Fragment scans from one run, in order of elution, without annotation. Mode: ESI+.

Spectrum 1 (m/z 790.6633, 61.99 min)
[124.9996, 3] [184.0731, 100] [185.0767, 24] [186.0775, 14].

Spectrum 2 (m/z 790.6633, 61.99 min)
[184.0169, 100] [185.0054, 27] [186.0229, 17] [605.7375, 5] [649.6941, 3] [771.8942, 3] [772.9041, 8].

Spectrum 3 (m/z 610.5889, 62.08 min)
[262.2789, 100] [264.3007, 37] [355.1215, 4] [593.7344, 8].

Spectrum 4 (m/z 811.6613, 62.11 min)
[146.9818, 24] [184.0732, 100] [185.0770, 6] [605.5491, 5] [606.5535, 5] [626.5833, 10] [627.5898, 69] [628.5966, 24] [750.5736, 5] [751.5840, 75] [752.5923, 29].

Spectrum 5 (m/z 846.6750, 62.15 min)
[184.0200, 11] [523.0884, 4] [531.7624, 8] [630.7706, 10] [631.7789, 6] [661.7341, 84] [663.8614, 3] [705.7791, 6] [787.6700, 100] [788.6980, 17] [803.7623, 6] [808.4937, 5] [816.8472, 3] [828.9170, 3] [837.5402, 23] [838.3638, 10].

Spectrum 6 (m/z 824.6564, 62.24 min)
[183.9904, 51] [184.9883, 4] [683.6802, 100] [765.6367, 13] [795.1755, 4].

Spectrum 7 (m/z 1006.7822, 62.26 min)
[282.3293, 100] [310.7370, 5] [341.3431, 4] [354.2215, 4] [396.3824, 5] [403.4556, 3] [583.7670, 7] [627.0112, 4] [627.8233, 8] [646.7916, 8] [752.8431, 7] [781.9658, 9] [790.6551, 4] [801.5521, 4] [810.0030, 5] [823.8391, 25] [838.8880, 4] [846.8105, 4] [883.7514, 16] [947.8979, 12] [975.1385, 6] [989.2940, 5].

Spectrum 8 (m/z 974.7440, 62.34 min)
[268.3092, 8] [364.2838, 4] [475.7736, 8] [495.5068, 6] [514.3461, 6] [582.0928, 9] [614.6744, 4] [632.9034, 55] [773.8607, 49] [788.7882, 4] [791.6166, 4] [794.8632, 10] [798.1199, 5] [813.0021, 8] [833.7847, 6] [850.8571, 5] [914.8911, 7] [915.9026, 4] [936.9524, 6] [944.3564, 5] [956.9751, 100] [957.8394, 7].

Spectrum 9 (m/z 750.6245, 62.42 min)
[124.9997, 3] [146.9818, 8] [184.0731, 100] [185.0768, 24] [186.0775, 9] [626.5839, 35].

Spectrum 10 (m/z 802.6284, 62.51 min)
[183.9961, 100] [185.0703, 3] [659.8017, 6] [660.7349, 23] [661.7131, 53] [759.6448, 6].

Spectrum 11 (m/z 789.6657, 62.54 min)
[184.0663, 100] [185.0906, 17] [186.0891, 4] [771.9081, 12].

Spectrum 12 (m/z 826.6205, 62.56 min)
[124.9997, 3] [184.0731, 100] [185.0768, 17] [186.0776, 6] [397.3672, 5] [398.3708, 8] [399.3740, 5] [685.6080, 27].

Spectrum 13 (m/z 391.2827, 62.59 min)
[71.0454, 8] [113.0526, 22] [148.9970, 100] [166.9760, 25] [205.1891, 3] [261.1585, 12] [279.1817, 82] [299.3250, 3] [317.3448, 3].

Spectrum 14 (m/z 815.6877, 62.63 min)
[184.0657, 100] [185.0397, 27] [186.0280, 8] [797.8806, 27].

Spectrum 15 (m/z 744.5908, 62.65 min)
[184.0330, 100] [353.3898, 3] [378.3324, 5] [392.3799, 13] [406.3797, 11] [504.4763, 9] [603.6902, 46] [726.7592, 4].

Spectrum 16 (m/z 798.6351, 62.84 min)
[183.9951, 100] [184.9174, 4] [530.4720, 5] [657.7149, 14] [738.6879, 14] [739.6573, 6] [769.5071, 5].

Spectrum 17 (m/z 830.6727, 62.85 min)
[183.9875, 15] [414.3563, 9] [492.5159, 7] [519.3870, 3] [537.3252, 4] [645.6187, 3] [647.6201, 5] [689.7638, 17] [707.8116, 5] [770.8963, 4] [771.6529, 28] [772.7938, 6] [787.7026, 100] [812.7568, 4] [821.4536, 3].

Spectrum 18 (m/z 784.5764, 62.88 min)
[184.0416, 88] [185.0314, 4] [391.4390, 6] [392.3975, 24] [393.3798, 22] [394.3952, 6] [600.6586, 4] [601.6729, 6] [642.9225, 5] [643.7857, 100] [724.6781, 25] [725.6675, 31] [765.7606, 4] [766.7581, 4].

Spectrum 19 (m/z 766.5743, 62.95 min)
[184.0020, 100] [406.3552, 8] [467.4528, 31] [493.4667, 41] [526.4662, 11] [577.6432, 19] [625.6323, 63] [706.6569, 5] [707.6210, 39] [723.7452, 4].

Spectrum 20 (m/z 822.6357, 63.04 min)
[183.9900, 100] [508.4662, 4] [526.3908, 4] [554.4576, 14] [681.6739, 12] [762.6936, 17] [763.6793, 21] [779.6293, 11].

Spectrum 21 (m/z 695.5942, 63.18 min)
[311.3762, 5] [341.2702, 6] [355.2795, 46] [356.3416, 14] [363.3675, 3] [389.4381, 8] [411.3378, 100] [412.3401, 22] [571.7836, 8] [635.5464, 17] [677.7772, 9] [678.8190, 9].

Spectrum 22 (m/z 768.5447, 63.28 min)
[184.0424, 10] [627.0772, 4] [627.7027, 100] [709.6749, 10].

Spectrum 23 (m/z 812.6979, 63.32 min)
[184.0180, 100] [627.6769, 4] [632.8298, 20] [650.8122, 6] [752.0240, 6] [752.7584, 22] [753.7826, 14] [794.8203, 95] [795.7297, 25].

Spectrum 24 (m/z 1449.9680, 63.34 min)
[397.3030, 11] [597.6759, 22] [599.6443, 100] [600.6746, 38] [601.7295, 28] [746.7566, 32] [752.6875, 13] [780.4435, 12] [839.5286, 18] [853.9958, 11] [979.0854, 15] [1014.8962, 11] [1034.0404, 20] [1150.8141, 12] [1169.8770, 17] [1186.7621, 26] [1216.2285, 19] [1351.6483, 11] [1391.0349, 11] [1418.0824, 11] [1431.4646, 24] [1432.2496, 52].

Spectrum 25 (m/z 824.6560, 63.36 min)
[184.0265, 49] [683.7579, 100] [765.7284, 10] [795.4625, 4].

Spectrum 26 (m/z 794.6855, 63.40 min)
[184.0498, 30] [264.2933, 67] [602.7623, 5] [614.7681, 100] [616.8242, 16] [632.7808, 28] [653.7163, 17] [735.7055, 78].

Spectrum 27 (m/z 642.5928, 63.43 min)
[262.2359, 6] [339.3013, 16] [340.3248, 33] [341.3332, 42] [342.3143, 39] [343.3372, 30] [369.3808, 6] [383.4742, 4] [507.5772, 5] [537.6464, 3] [605.6035, 4] [606.8331, 5] [607.6647, 100] [608.3480, 3] [624.6680, 20] [625.6299, 89].

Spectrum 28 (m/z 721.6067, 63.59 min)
[183.9984, 100] [184.9755, 14] [580.6609, 17] [597.6189, 13] [598.7092, 7] [606.7191, 6] [661.7758, 7] [703.8107, 4] [704.7318, 3].

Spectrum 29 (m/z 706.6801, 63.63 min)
[183.9946, 12] [407.3619, 15] [409.4154, 57] [435.4098, 73] [437.4500, 6] [565.6702, 5] [573.5751, 100] [601.6343, 24] [630.6848, 23] [648.6882, 18] [671.8014, 10] [689.6791, 61].

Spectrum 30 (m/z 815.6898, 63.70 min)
[184.0335, 100] [185.0079, 19] [186.0019, 6] [797.8352, 21].

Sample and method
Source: Papio anubis
Instrument: LTQ Orbitrap Velos (Thermo Scientific)
Material: fetal cardiac tissue
Title: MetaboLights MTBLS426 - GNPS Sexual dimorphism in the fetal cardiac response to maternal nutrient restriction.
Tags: Papio anubis
